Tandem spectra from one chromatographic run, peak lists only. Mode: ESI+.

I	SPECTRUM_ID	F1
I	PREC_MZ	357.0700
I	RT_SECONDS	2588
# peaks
[357.068,840]
[341.037,37]
[287.007,999]
[286.010,285]
[285.010,301]
[270.976,44]
[268.996,160]
[268.000,45]
[266.999,44]

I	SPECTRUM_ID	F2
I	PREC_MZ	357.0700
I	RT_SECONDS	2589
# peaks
[340.965,69]
[339.257,24]
[287.001,66]
[269.819,32]
[268.943,999]
[267.933,245]
[267.032,267]
[245.159,36]
[115.074,23]

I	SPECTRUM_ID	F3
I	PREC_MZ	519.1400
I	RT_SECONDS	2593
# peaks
[478.011,105]
[449.773,109]
[429.781,86]
[415.040,219]
[359.027,222]
[344.977,367]
[299.062,999]
[297.049,127]
[281.052,711]
[274.174,91]
[248.988,97]
[244.819,95]
[223.238,120]
[201.847,106]
[167.056,126]
[149.045,703]
[114.021,102]
[91.100,76]

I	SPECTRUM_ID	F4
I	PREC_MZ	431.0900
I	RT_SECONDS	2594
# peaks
[431.088,237]
[361.026,999]
[360.030,193]
[359.029,200]
[343.016,656]
[342.019,124]
[341.018,126]
[326.984,35]
[225.043,34]
[208.953,62]
[167.056,53]
[166.094,108]
[165.091,191]
[163.112,32]
[151.042,92]
[150.044,39]
[149.045,263]
[98.984,167]

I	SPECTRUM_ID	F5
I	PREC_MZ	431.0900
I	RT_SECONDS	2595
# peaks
[412.335,34]
[402.451,22]
[361.030,23]
[342.993,999]
[341.982,186]
[340.986,170]
[320.890,61]
[318.864,35]
[166.050,47]
[165.038,69]

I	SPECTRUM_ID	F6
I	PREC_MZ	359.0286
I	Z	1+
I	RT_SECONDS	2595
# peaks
[355.050,32]
[325.971,33]
[322.384,29]
[289.004,999]
[288.008,274]
[287.007,708]
[279.875,33]
[272.970,31]
[270.993,145]
[270.835,36]
[268.998,100]
[235.940,29]
[213.839,39]
[137.001,34]

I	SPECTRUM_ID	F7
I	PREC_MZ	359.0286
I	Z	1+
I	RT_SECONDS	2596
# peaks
[343.071,104]
[342.178,82]
[341.216,702]
[327.017,63]
[314.182,100]
[313.277,113]
[296.190,57]
[288.954,61]
[287.044,99]
[285.234,77]
[270.956,999]
[270.010,356]
[269.019,782]
[268.062,85]
[241.165,47]
[238.100,60]
[203.075,60]
[192.133,52]

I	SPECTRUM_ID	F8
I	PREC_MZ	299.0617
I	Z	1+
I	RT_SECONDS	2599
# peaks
[278.893,568]
[228.028,772]
[227.107,720]
[223.957,610]
[216.790,636]
[199.074,999]
[123.839,618]
[121.005,601]

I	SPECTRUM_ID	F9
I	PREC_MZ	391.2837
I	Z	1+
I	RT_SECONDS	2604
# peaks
[373.273,37]
[279.080,999]
[261.086,220]
[233.080,20]
[166.982,194]
[148.984,979]
[113.090,350]

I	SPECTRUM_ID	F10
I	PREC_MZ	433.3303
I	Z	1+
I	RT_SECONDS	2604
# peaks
[363.024,300]
[362.027,76]
[361.027,144]
[345.014,220]
[344.017,48]
[343.015,72]
[328.983,21]
[313.275,23]
[212.948,24]
[210.950,179]
[208.953,116]
[167.056,20]
[151.042,98]
[149.045,88]
[149.023,416]
[98.984,999]

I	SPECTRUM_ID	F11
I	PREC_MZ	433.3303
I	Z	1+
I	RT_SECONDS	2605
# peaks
[416.337,55]
[415.352,107]
[345.014,510]
[343.988,139]
[342.963,219]
[322.861,297]
[320.867,412]
[318.941,60]
[307.110,197]
[293.100,210]
[289.000,976]
[275.059,999]
[210.897,58]
[148.913,249]
[141.027,523]
[127.036,461]
[99.135,134]
[85.091,253]

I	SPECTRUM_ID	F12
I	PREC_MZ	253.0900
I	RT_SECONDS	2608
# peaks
[236.106,34]
[235.155,920]
[217.227,210]
[211.046,740]
[207.264,169]
[196.186,34]
[195.055,999]
[193.041,192]
[189.220,43]
[181.124,37]
[177.172,67]
[175.140,80]
[169.145,101]
[165.169,40]
[151.136,57]
[111.139,37]
[109.140,37]
[59.083,420]

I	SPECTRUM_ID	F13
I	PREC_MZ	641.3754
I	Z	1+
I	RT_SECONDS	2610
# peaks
[605.404,906]
[558.884,983]
[401.448,853]
[325.754,885]
[247.030,967]
[192.868,857]
[152.820,999]

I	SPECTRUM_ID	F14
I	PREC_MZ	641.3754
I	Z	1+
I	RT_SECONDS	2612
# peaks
[624.583,109]
[623.504,168]
[609.065,43]
[596.340,55]
[595.395,77]
[583.596,46]
[581.226,58]
[578.621,132]
[523.491,50]
[483.272,74]
[469.400,37]
[456.450,105]
[453.280,41]
[342.327,41]
[341.238,53]
[297.184,60]
[282.128,50]
[194.966,999]

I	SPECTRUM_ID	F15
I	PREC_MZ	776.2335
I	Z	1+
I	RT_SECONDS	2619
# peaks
[710.616,60]
[699.113,59]
[479.675,70]
[447.341,118]
[430.923,63]
[429.085,80]
[415.035,71]
[359.029,402]
[355.070,999]
[341.019,279]
[299.063,339]
[285.010,288]
[281.051,248]
[223.063,116]
[184.073,86]
[149.045,136]
[123.944,59]
[105.055,59]

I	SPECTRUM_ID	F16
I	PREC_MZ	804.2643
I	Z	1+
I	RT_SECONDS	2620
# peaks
[741.120,780]
[739.447,55]
[725.142,30]
[619.490,36]
[593.144,25]
[519.142,236]
[503.063,999]
[445.054,546]
[429.063,641]
[389.163,39]
[371.037,523]
[355.089,421]
[341.003,128]
[297.051,169]
[281.061,411]
[266.994,74]
[223.051,59]
[207.005,42]

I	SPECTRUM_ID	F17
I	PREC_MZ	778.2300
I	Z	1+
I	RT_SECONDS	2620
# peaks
[743.179,999]
[741.916,113]
[521.229,57]
[505.097,296]
[504.156,130]
[503.110,139]
[447.143,95]
[446.193,73]
[445.167,55]
[431.110,171]
[429.210,67]
[373.119,109]
[372.272,66]
[371.110,108]
[357.160,63]
[355.134,63]
[283.109,55]
[281.005,107]

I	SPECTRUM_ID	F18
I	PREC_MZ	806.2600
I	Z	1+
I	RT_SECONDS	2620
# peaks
[743.187,999]
[520.988,254]
[505.122,887]
[504.271,360]
[503.237,278]
[447.227,341]
[445.222,163]
[431.190,464]
[430.159,249]
[429.229,195]
[373.176,267]
[372.159,198]
[371.112,306]
[357.157,219]
[355.186,321]
[283.156,176]
[282.193,195]
[281.100,334]

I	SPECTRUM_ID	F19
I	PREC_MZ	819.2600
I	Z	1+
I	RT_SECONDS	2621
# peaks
[810.480,64]
[802.367,141]
[801.641,77]
[800.755,82]
[774.685,59]
[678.630,60]
[654.032,85]
[647.548,999]
[646.788,68]
[634.666,341]
[633.751,125]
[631.778,72]
[625.512,93]
[602.548,635]
[601.569,608]
[575.608,832]
[561.468,93]
[195.006,188]

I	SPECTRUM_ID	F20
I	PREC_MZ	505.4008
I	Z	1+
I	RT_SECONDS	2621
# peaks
[490.037,67]
[488.920,307]
[487.436,350]
[469.768,96]
[460.383,999]
[451.474,47]
[447.066,101]
[445.230,147]
[417.030,385]
[415.081,53]
[411.019,64]
[401.084,51]
[343.003,68]
[284.038,56]
[283.069,728]
[282.055,291]
[281.028,415]
[139.129,52]

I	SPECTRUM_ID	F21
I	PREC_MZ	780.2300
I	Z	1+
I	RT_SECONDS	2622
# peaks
[745.077,999]
[743.568,37]
[507.130,171]
[506.158,92]
[505.133,125]
[449.144,40]
[448.025,41]
[447.128,83]
[433.153,55]
[431.174,95]
[430.181,50]
[374.166,41]
[373.120,108]
[372.154,47]
[371.163,50]
[357.112,54]
[283.027,39]
[281.083,48]

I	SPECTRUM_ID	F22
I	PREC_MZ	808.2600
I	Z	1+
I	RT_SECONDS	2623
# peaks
[749.705,128]
[745.239,999]
[623.548,533]
[507.093,465]
[505.271,520]
[449.314,127]
[448.129,132]
[447.118,146]
[432.020,150]
[431.019,212]
[430.074,147]
[374.132,157]
[373.074,236]
[371.189,123]
[357.161,148]
[283.074,168]
[282.105,142]
[281.081,149]

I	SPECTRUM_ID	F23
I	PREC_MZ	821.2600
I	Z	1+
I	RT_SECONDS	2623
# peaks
[808.322,49]
[740.748,51]
[622.483,64]
[450.972,77]
[426.126,45]
[370.855,47]
[353.314,38]
[313.276,71]
[260.190,44]
[222.806,38]
[222.014,999]
[199.175,40]
[195.003,292]
[184.074,184]
[155.115,41]
[124.037,67]
[120.966,144]
[96.942,41]

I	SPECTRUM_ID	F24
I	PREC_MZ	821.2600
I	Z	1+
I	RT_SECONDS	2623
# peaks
[803.648,281]
[802.886,97]
[786.068,117]
[761.731,90]
[720.537,246]
[719.502,326]
[649.576,286]
[648.606,999]
[647.688,98]
[635.518,104]
[626.876,322]
[622.607,188]
[621.596,378]
[599.593,121]
[577.583,233]
[576.584,309]
[355.106,128]
[221.977,845]

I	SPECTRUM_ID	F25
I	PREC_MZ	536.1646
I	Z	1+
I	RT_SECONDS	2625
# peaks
[415.037,178]
[359.029,139]
[355.071,28]
[344.977,354]
[341.018,77]
[326.966,92]
[299.062,999]
[283.030,25]
[281.051,725]
[239.095,59]
[225.043,74]
[223.064,88]
[221.084,123]
[167.056,146]
[149.045,664]
[147.066,44]

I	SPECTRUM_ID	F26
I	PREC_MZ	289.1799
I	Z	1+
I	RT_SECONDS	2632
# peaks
[272.289,270]
[271.204,999]
[253.228,125]
[248.183,72]
[231.114,57]
[229.982,47]
[229.120,238]
[226.161,48]
[212.053,46]
[208.157,58]
[205.164,78]
[197.222,117]
[177.107,83]
[163.018,54]
[129.067,53]
[125.134,136]
[114.136,47]
[106.142,252]

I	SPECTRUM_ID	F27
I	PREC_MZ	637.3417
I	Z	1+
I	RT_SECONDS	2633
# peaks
[619.476,27]
[581.317,219]
[432.171,82]
[431.170,999]
[417.154,33]
[385.281,36]
[376.033,39]
[375.084,378]
[367.260,120]
[353.168,221]
[337.314,34]
[319.104,22]
[311.073,40]
[297.091,141]
[285.129,60]
[281.104,36]
[229.031,52]
[215.090,36]

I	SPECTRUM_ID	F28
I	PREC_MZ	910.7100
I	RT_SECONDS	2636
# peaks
[893.568,999]
[892.629,791]
[879.731,335]
[875.651,597]
[852.566,460]
[850.632,506]
[833.214,288]
[824.599,616]
[823.591,391]
[807.682,401]
[791.627,487]
[771.488,275]
[725.618,324]
[704.727,241]
[650.602,937]
[649.617,278]
[431.181,282]
[283.073,417]

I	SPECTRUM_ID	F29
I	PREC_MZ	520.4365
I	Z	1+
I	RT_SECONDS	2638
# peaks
[505.192,333]
[504.438,509]
[503.485,999]
[502.831,89]
[485.363,168]
[476.383,375]
[475.502,164]
[463.299,110]
[461.321,189]
[445.526,85]
[433.387,83]
[416.983,154]
[391.352,126]
[335.266,84]
[281.106,82]
[208.118,83]
[194.987,93]
[123.075,97]

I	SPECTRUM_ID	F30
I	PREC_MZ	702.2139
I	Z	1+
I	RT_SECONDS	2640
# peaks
[685.451,76]
[684.704,180]
[684.010,88]
[671.945,26]
[667.230,38]
[646.169,25]
[644.577,37]
[643.589,69]
[642.582,49]
[565.208,27]
[503.366,40]
[446.122,34]
[445.056,62]
[364.345,27]
[355.208,29]
[184.926,154]
[183.983,999]
[166.052,23]

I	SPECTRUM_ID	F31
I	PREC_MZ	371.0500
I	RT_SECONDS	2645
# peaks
[371.055,58]
[355.071,36]
[353.044,45]
[329.008,107]
[310.997,107]
[285.011,25]
[268.950,78]
[195.036,999]
[192.898,23]
[159.015,28]
[118.984,22]
[116.968,144]

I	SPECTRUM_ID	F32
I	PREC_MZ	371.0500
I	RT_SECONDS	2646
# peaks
[356.048,31]
[355.089,999]
[354.193,33]
[353.114,187]
[352.330,22]
[329.923,25]
[329.027,659]
[328.077,31]
[326.341,33]
[313.168,21]
[311.137,51]
[295.084,55]
[268.985,25]
[259.148,420]
[241.090,119]
[195.020,158]
[147.016,83]
[129.037,135]

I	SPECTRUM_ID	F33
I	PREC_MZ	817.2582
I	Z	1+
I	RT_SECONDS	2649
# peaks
[539.214,66]
[492.896,67]
[447.340,107]
[420.392,57]
[305.931,63]
[298.696,64]
[242.852,68]
[213.832,54]
[198.974,515]
[195.002,68]
[188.111,63]
[184.073,999]
[176.092,59]
[113.918,70]
[94.081,52]

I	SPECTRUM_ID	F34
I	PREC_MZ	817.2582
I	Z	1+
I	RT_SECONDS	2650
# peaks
[799.743,329]
[798.769,260]
[782.826,76]
[759.717,72]
[758.418,124]
[757.612,125]
[753.808,67]
[729.653,111]
[719.682,118]
[718.699,76]
[645.612,89]
[632.606,999]
[631.563,637]
[600.580,150]
[599.599,107]
[535.355,113]
[198.911,290]
[184.014,266]

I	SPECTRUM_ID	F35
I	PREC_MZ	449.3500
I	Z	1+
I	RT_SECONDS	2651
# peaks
[432.379,26]
[431.301,102]
[404.056,30]
[309.176,230]
[308.163,152]
[307.295,39]
[291.113,999]
[290.171,939]
[289.144,441]
[149.949,45]
[149.025,57]
[143.157,152]
[142.077,591]
[141.092,734]
[100.125,84]
[99.103,156]
[86.119,72]
[85.096,208]

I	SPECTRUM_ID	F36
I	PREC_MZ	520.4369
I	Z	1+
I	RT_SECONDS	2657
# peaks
[504.224,354]
[503.397,559]
[502.479,790]
[501.660,115]
[484.583,72]
[476.417,124]
[475.358,999]
[461.491,126]
[460.200,160]
[457.210,213]
[447.434,87]
[446.324,160]
[439.289,81]
[432.360,101]
[429.982,71]
[423.398,70]
[390.407,74]
[348.745,77]

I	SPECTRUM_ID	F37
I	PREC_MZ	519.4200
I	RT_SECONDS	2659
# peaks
[503.170,532]
[502.555,286]
[501.454,999]
[483.392,169]
[474.386,504]
[473.571,139]
[461.340,133]
[460.351,118]
[459.323,338]
[456.152,217]
[429.082,239]
[415.077,178]
[399.188,88]
[389.320,81]
[382.292,82]
[341.168,88]
[326.147,78]
[281.078,320]

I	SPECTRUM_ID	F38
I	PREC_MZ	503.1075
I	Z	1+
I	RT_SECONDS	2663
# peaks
[415.036,369]
[359.029,216]
[344.977,474]
[341.018,133]
[326.965,126]
[299.062,725]
[281.051,657]
[239.095,94]
[221.084,196]
[167.056,197]
[149.045,999]
[147.066,69]

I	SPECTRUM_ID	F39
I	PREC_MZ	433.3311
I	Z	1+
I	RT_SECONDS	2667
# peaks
[416.293,49]
[415.345,127]
[373.372,37]
[345.117,36]
[322.906,302]
[321.844,42]
[320.930,401]
[319.035,52]
[307.174,238]
[293.117,330]
[289.167,875]
[275.077,999]
[210.905,53]
[148.962,232]
[141.033,707]
[127.045,639]
[99.080,173]
[85.060,347]

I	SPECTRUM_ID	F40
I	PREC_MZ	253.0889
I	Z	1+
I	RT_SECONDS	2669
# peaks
[235.099,999]
[217.243,184]
[210.937,839]
[207.143,75]
[197.127,77]
[194.957,709]
[193.087,186]
[183.111,75]
[179.205,65]
[176.960,58]
[175.034,60]
[169.016,78]
[151.021,110]
[137.157,55]
[123.137,89]
[113.036,39]
[83.102,37]
[59.073,375]

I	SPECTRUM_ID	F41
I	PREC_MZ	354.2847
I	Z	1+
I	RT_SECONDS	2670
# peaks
[337.183,307]
[336.345,98]
[309.192,36]
[266.942,124]
[175.029,682]
[103.035,999]

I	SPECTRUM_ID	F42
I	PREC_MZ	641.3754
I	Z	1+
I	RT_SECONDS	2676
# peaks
[624.541,65]
[623.530,265]
[622.771,82]
[599.258,62]
[596.252,93]
[583.262,70]
[578.649,61]
[577.646,66]
[567.389,70]
[565.531,73]
[554.983,50]
[553.246,75]
[543.457,115]
[517.534,366]
[495.275,82]
[483.434,49]
[469.369,57]
[195.044,999]

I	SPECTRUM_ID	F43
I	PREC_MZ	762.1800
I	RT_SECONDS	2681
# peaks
[744.529,28]
[743.842,21]
[727.116,999]
[711.035,121]
[621.624,25]
[579.140,107]
[577.550,200]
[505.032,110]
[489.039,130]
[430.830,29]
[415.021,26]
[371.031,76]
[357.038,30]
[355.011,74]
[184.976,29]
[183.967,160]

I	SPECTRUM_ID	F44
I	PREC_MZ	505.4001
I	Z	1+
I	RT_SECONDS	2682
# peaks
[496.903,110]
[489.138,116]
[488.477,118]
[487.382,250]
[470.214,66]
[460.408,999]
[459.435,73]
[447.375,113]
[445.344,92]
[417.050,193]
[407.373,70]
[391.367,54]
[387.434,62]
[353.104,73]
[282.949,283]
[281.991,176]
[281.107,234]
[153.012,55]

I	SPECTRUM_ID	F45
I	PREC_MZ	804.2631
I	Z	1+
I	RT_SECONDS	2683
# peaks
[791.787,47]
[728.232,45]
[619.433,52]
[612.027,46]
[558.110,43]
[514.245,54]
[447.005,43]
[377.734,43]
[359.030,102]
[355.070,139]
[335.155,45]
[333.310,43]
[299.059,77]
[285.014,73]
[196.193,42]
[184.074,999]
[149.045,61]
[144.962,42]

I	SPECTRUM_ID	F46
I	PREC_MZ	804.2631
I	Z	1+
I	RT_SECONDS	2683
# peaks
[786.685,77]
[745.597,118]
[741.216,581]
[740.602,177]
[619.560,284]
[519.124,232]
[503.062,999]
[445.030,559]
[429.063,536]
[389.066,79]
[371.076,672]
[355.012,467]
[341.049,137]
[297.011,184]
[281.061,417]
[266.994,70]
[223.080,73]
[184.067,51]

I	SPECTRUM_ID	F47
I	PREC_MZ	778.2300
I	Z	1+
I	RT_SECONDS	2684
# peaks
[760.658,118]
[743.244,999]
[742.328,258]
[521.199,114]
[505.125,310]
[504.119,99]
[503.162,163]
[447.137,196]
[445.168,78]
[431.090,201]
[430.157,88]
[429.178,114]
[418.333,182]
[373.095,170]
[372.077,108]
[371.196,121]
[355.085,108]
[281.041,129]

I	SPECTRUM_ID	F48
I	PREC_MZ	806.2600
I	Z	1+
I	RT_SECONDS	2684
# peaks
[788.641,199]
[743.205,999]
[719.529,265]
[621.525,375]
[521.133,250]
[505.096,796]
[504.100,301]
[503.172,347]
[447.182,297]
[445.123,208]
[431.064,383]
[429.124,387]
[373.100,298]
[372.147,228]
[371.036,250]
[357.026,245]
[355.053,307]
[183.966,262]

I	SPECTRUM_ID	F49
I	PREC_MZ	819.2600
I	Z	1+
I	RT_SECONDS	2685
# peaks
[801.586,74]
[800.924,55]
[787.634,33]
[775.502,31]
[759.374,41]
[678.697,35]
[668.061,39]
[654.103,36]
[634.664,289]
[633.646,168]
[602.657,207]
[601.573,172]
[575.527,999]
[563.632,29]
[548.310,33]
[463.253,39]
[430.229,40]
[429.198,37]

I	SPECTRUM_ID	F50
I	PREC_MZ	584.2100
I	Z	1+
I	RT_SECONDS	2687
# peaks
[313.096,52]
[312.098,25]
[311.099,62]
[239.076,545]
[238.080,327]
[237.079,999]

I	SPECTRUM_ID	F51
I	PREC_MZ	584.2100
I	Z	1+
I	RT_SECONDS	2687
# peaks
[535.148,999]
[534.516,99]
[373.033,55]
[371.041,23]
[313.023,23]
[238.984,125]
[238.005,73]
[236.980,175]

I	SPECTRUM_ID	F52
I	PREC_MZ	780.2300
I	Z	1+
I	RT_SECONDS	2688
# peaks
[769.083,43]
[698.998,51]
[597.489,107]
[563.505,253]
[546.634,40]
[486.506,39]
[461.277,45]
[241.151,42]
[232.919,50]
[198.974,304]
[185.077,102]
[184.073,999]
[146.982,76]
[106.847,43]
[100.113,50]

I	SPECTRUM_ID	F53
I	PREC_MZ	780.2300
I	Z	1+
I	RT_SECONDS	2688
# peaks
[762.658,183]
[761.747,89]
[745.025,716]
[735.505,106]
[721.608,266]
[639.545,208]
[597.436,81]
[563.625,999]
[523.279,70]
[507.188,124]
[506.265,132]
[505.220,81]
[449.359,86]
[448.197,65]
[447.339,65]
[373.171,100]
[283.127,88]
[184.003,154]

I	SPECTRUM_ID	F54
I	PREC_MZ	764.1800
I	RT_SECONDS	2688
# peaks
[536.968,113]
[491.055,139]
[420.994,110]
[418.996,102]
[417.036,141]
[415.038,101]
[402.982,204]
[401.985,99]
[400.985,174]
[357.069,212]
[356.070,115]
[355.070,215]
[299.062,102]
[223.064,170]
[221.084,104]
[185.077,159]
[184.074,999]
[149.045,188]

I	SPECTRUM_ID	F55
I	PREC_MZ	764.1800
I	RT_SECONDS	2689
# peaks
[746.632,76]
[729.137,999]
[728.122,57]
[713.021,195]
[703.594,33]
[623.563,49]
[581.017,107]
[579.544,116]
[578.828,36]
[507.117,57]
[505.143,33]
[491.078,110]
[489.013,52]
[373.096,43]
[371.173,36]
[357.185,43]
[355.074,33]
[184.075,58]

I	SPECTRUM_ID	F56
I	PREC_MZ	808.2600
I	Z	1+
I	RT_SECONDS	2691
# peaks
[790.561,87]
[789.618,82]
[749.565,79]
[748.559,85]
[745.177,230]
[723.666,420]
[721.594,157]
[720.596,111]
[667.647,120]
[623.527,999]
[507.196,138]
[505.117,115]
[449.240,66]
[448.157,66]
[447.153,66]
[373.158,95]
[283.038,70]
[184.054,202]

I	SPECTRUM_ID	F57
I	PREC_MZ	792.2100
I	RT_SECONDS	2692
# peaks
[774.618,90]
[773.637,78]
[729.183,999]
[728.288,70]
[727.475,33]
[713.126,187]
[655.118,26]
[651.665,93]
[607.565,422]
[606.619,212]
[605.695,105]
[581.122,78]
[575.555,244]
[507.177,45]
[506.172,34]
[491.079,98]
[490.069,36]
[489.026,45]

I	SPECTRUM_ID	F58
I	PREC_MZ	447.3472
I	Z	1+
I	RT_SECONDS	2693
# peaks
[307.154,156]
[289.047,999]
[148.949,56]
[141.065,508]
[99.071,110]
[85.110,122]

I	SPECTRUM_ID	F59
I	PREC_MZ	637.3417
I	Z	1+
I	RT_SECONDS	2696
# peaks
[581.268,93]
[432.182,41]
[431.153,999]
[417.140,36]
[385.215,42]
[375.108,421]
[367.197,120]
[353.173,63]
[337.186,38]
[319.017,26]
[311.113,43]
[281.108,31]

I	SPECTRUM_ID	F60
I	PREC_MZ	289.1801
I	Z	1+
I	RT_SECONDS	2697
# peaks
[273.121,158]
[271.198,999]
[261.280,148]
[257.273,76]
[253.160,199]
[247.226,210]
[244.177,151]
[243.224,107]
[230.126,82]
[229.052,311]
[205.128,180]
[187.149,75]
[179.137,113]
[171.173,71]
[137.104,77]
[107.136,175]
[106.135,194]
[88.107,99]

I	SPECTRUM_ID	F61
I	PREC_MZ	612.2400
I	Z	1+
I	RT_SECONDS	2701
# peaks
[417.037,97]
[415.038,86]
[402.984,155]
[357.068,999]
[356.069,415]
[355.070,771]
[301.059,176]
[299.061,270]
[287.008,183]
[286.011,112]
[285.009,249]
[283.048,130]
[281.052,188]
[239.093,144]
[223.080,167]
[222.084,100]
[221.084,341]
[149.045,230]

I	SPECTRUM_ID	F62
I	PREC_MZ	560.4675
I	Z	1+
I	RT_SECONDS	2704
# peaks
[543.325,247]
[542.516,472]
[515.353,281]
[502.474,58]
[500.416,83]
[497.427,192]
[490.241,50]
[479.315,50]
[474.877,62]
[462.554,76]
[461.343,999]
[443.437,77]
[429.244,110]
[420.201,64]
[321.230,66]
[285.080,55]
[195.194,70]
[137.151,57]

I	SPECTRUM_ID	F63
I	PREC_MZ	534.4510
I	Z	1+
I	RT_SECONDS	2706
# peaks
[498.287,246]
[318.966,248]
[257.263,249]
[140.070,252]
[126.903,271]
[100.112,999]
[100.099,211]
[95.862,304]

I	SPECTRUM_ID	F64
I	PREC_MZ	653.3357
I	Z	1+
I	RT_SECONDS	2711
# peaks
[635.404,24]
[597.277,124]
[448.052,24]
[447.183,999]
[417.182,31]
[401.241,33]
[391.110,219]
[383.209,50]
[369.172,76]
[353.238,69]
[323.174,26]

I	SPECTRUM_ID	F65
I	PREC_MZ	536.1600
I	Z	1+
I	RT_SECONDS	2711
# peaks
[503.108,24]
[415.037,422]
[359.029,148]
[344.977,227]
[341.018,94]
[326.966,58]
[299.062,999]
[281.051,738]
[239.095,59]
[225.043,33]
[223.064,97]
[221.084,104]
[167.055,112]
[149.045,530]
[147.066,31]

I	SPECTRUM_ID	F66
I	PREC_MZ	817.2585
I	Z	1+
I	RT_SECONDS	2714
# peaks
[687.019,38]
[628.835,38]
[627.979,32]
[602.498,33]
[463.727,33]
[364.186,32]
[352.814,36]
[198.974,294]
[185.077,127]
[184.073,999]
[121.148,33]

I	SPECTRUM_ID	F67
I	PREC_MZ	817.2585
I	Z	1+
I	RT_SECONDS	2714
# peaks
[800.670,62]
[799.698,311]
[798.673,245]
[772.654,122]
[771.656,71]
[757.632,53]
[744.604,88]
[688.407,369]
[645.482,71]
[632.645,999]
[631.554,509]
[630.655,86]
[600.687,89]
[599.720,79]
[526.434,61]
[219.165,117]
[198.886,125]
[183.986,299]

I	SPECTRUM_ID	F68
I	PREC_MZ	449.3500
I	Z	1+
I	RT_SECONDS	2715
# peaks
[433.129,49]
[431.282,186]
[404.315,88]
[389.298,46]
[309.155,231]
[308.231,198]
[307.167,58]
[291.115,999]
[290.141,954]
[289.158,481]
[150.013,104]
[149.027,132]
[143.144,157]
[142.071,498]
[141.050,763]
[100.097,88]
[99.091,177]
[85.056,235]

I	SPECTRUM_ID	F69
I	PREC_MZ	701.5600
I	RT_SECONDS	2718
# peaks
[683.687,121]
[642.485,104]
[184.028,999]

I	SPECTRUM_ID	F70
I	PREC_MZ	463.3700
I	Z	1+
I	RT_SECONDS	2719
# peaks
[445.917,999]
[351.106,412]
[333.184,153]
[323.230,197]
[322.186,163]
[309.170,159]
[308.135,223]
[305.115,416]
[304.090,253]
[291.097,356]
[290.117,354]
[289.162,181]
[156.053,199]
[155.100,186]
[142.029,232]
[141.041,391]
[99.057,219]
[85.106,134]

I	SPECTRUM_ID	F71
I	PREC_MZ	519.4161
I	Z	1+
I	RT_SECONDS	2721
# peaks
[503.257,836]
[501.416,999]
[500.525,106]
[488.316,102]
[483.491,165]
[474.326,748]
[461.358,133]
[459.327,157]
[456.315,129]
[437.966,117]
[429.240,431]
[416.325,159]
[415.445,121]
[414.807,381]
[319.129,122]
[297.157,106]
[281.056,240]
[251.053,116]

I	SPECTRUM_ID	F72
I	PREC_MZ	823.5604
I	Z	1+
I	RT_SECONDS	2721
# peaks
[640.533,63]
[624.506,122]
[602.525,107]
[571.499,61]
[419.815,51]
[413.734,57]
[347.203,51]
[305.981,789]
[289.103,72]
[223.017,71]
[222.014,999]
[191.949,65]
[185.078,73]
[184.073,647]
[182.123,49]
[124.037,64]
[120.967,132]
[104.107,99]

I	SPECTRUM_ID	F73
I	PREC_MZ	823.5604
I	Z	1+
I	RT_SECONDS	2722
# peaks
[806.508,549]
[805.623,999]
[788.458,171]
[787.749,206]
[778.516,146]
[764.564,354]
[760.546,179]
[749.606,180]
[705.536,163]
[638.553,600]
[628.899,252]
[624.531,164]
[605.417,201]
[550.505,267]
[421.326,145]
[305.974,352]
[222.007,478]
[184.051,155]

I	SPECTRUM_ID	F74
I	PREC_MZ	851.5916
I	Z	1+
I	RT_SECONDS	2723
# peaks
[833.661,39]
[806.551,306]
[792.763,23]
[666.674,21]
[607.535,999]
[566.276,239]
[496.242,61]
[385.221,181]
[324.287,314]
[311.281,24]

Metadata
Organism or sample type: Mus musculus
Instrument: LTQ Orbitrap Velos
Method: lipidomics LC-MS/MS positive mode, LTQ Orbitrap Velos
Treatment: mock infection (PBS)
Material: lung
Time: 2 days
Dataset: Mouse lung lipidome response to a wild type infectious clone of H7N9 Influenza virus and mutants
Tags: omics, lipidomics, H7N9
Repository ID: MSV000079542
